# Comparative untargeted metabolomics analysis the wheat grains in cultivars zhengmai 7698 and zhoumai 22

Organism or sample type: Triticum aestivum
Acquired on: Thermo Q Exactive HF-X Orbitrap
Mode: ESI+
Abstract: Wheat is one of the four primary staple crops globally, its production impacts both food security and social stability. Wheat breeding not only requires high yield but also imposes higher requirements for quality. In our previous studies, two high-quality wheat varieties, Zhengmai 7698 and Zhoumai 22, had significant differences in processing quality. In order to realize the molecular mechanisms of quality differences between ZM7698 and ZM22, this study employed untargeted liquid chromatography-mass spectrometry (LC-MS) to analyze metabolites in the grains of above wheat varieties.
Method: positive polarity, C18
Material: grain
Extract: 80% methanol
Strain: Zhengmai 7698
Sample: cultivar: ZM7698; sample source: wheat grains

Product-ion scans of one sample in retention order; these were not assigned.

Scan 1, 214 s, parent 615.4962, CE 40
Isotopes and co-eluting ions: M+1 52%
52.0689 93
217.1598 312
217.1858 490
300.9587 294
615.4935 999

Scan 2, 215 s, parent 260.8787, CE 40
55.9351 45
58.0658 30
72.9377 105
84.0810 40
86.0968 37
90.9478 27
96.0809 42
98.0969 999
114.0913 141
114.1281 32
190.8723 38
208.8847 139
220.8840 69
220.9057 31
236.8784 25
246.2318 40
248.8781 78
252.8734 25

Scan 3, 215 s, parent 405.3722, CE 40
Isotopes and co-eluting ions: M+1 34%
57.0706 361
71.0861 186
300.9755 216
405.3748 999

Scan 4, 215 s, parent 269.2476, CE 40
136.0617 999
137.0663 761
216.7659 70
255.8816 25

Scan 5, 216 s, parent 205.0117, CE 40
58.0658 999
108.0810 42
146.0598 26
177.9559 22
190.9964 57
191.9719 23
205.0140 31

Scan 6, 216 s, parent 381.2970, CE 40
215.9007 393
215.9264 999
250.7710 165
268.2252 131
300.9779 287
381.2965 584

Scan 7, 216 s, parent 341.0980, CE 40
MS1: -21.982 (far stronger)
71.0861 107
214.9451 999
214.9715 312
300.9799 197
341.0976 410

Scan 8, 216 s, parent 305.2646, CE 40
55.9350 62
63.8830 47
81.0697 54
98.0602 85
127.0390 267
158.0815 92
174.0388 999
179.0349 67
214.8013 309
214.8282 403
218.8686 224
219.8689 71
234.9912 175
263.9045 71
273.1212 64
273.8892 106
300.9753 171
305.2630 82

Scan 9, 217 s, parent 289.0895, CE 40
55.9350 83
57.0705 163
84.9599 80
171.1381 327
174.0392 213
177.7998 81
184.9502 65
208.8827 99
216.8744 102
217.1617 231
217.1885 322
218.8942 72
289.0895 999

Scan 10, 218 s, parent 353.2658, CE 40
75.9741 215
173.0212 940
198.8811 229
203.0531 633
236.9899 274
240.8578 269
300.9377 411
300.9803 999
353.2660 894

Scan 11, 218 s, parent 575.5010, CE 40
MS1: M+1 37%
67.0550 311
81.0702 238
86.0162 200
93.0708 197
95.0860 436
133.1654 186
300.9551 636
356.0642 203
575.5035 999

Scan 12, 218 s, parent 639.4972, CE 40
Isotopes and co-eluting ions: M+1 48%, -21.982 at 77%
51.9947 130
92.9735 132
300.9692 360
329.0851 142
595.8898 160
639.4969 999

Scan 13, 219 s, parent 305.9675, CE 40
55.0548 46
55.9352 63
67.0548 41
69.0704 44
72.9377 55
86.0604 35
98.0602 99
130.0493 34
171.1396 31
174.0385 999
208.8821 45
215.8988 105
215.9379 48
234.9905 66
261.8896 51
273.8895 47
277.2619 33
300.9541 42

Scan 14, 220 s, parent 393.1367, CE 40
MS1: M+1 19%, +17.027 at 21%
66.0644 82
86.0970 115
215.1541 751
215.1791 191
300.9397 100
300.9756 268
393.1365 999

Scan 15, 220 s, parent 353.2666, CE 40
173.0216 290
203.0542 170
214.1797 999
222.8899 62
300.9403 133
300.9816 174
353.2667 261

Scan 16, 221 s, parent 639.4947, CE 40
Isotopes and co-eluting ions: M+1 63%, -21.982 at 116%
54.9701 131
159.1075 133
204.0757 117
216.1859 619
216.2121 589
239.2188 168
283.8675 135
300.2135 143
300.9572 348
317.9991 130
639.4954 999

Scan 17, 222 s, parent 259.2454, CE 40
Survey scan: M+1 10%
55.9352 271
59.0320 648
61.0113 141
72.9379 197
73.0475 297
75.0267 388
77.0423 318
91.0581 397
93.0371 283
105.0732 170
183.9126 406
201.9232 123
202.9126 328
208.8849 138
216.8085 560
218.8689 134
227.9394 293
245.2294 999

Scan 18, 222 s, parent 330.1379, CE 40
84.9039 336
122.0716 879
136.0623 605
209.0761 722
221.0751 999
300.9585 686
313.1122 551
315.8857 521
330.1402 697

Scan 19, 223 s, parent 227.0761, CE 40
55.9351 340
130.9820 125
144.9973 146
166.9458 60
167.0697 92
168.9248 78
169.9332 64
183.9122 999
185.0286 142
185.9277 67
196.9203 61
201.9227 503
203.9383 108
208.9565 60
209.9278 59
213.9229 105
215.7823 172
219.9334 137

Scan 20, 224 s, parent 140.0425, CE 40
80.9450 415
97.0289 480
125.0234 999
130.9814 763
140.0463 560

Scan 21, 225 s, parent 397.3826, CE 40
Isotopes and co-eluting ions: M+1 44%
81.0705 237
175.1669 178
223.2050 180
300.9626 999

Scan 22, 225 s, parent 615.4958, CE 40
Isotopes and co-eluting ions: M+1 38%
103.8575 112
215.9984 999
300.9536 215
615.4938 973

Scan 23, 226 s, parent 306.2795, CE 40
55.0551 48
55.9351 41
67.0549 55
69.0706 29
72.9375 35
81.0704 37
95.0851 24
98.0602 75
171.1389 29
174.0388 999
175.0418 51
176.0658 35
206.8901 31
208.8839 28
216.8737 29
263.9065 40
300.9516 50
306.2794 781

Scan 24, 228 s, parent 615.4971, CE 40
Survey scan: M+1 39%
75.0382 104
138.0825 111
216.8631 854
233.1626 97
271.9586 100
300.9467 111
300.9781 169
475.4524 114
615.4938 999

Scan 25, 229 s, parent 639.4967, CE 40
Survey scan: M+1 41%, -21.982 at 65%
59.9763 87
122.8905 89
213.8208 999
213.8471 561
280.1995 90
300.9438 159
300.9839 196
629.8297 90
639.4997 725

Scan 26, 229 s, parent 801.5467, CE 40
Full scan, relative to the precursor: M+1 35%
300.9800 999
329.6763 309
668.4235 329
763.3139 356

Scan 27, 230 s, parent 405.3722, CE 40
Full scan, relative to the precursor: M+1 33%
57.0705 439
69.0017 177
111.0447 151
299.1924 153
300.9545 302
362.8214 222
405.3757 999

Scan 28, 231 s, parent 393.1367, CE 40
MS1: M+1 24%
64.9260 36
86.0968 81
180.1872 45
300.9448 60
300.9803 86
393.1359 999

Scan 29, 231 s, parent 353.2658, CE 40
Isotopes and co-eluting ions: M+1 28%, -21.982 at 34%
215.1279 748
215.1694 839
215.2056 241
254.8900 262
300.9675 442
353.2671 999

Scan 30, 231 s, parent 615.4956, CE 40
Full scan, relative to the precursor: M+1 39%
54.2540 97
62.4622 235
111.1829 90
120.1767 89
173.8591 99
300.9548 573
615.4955 999
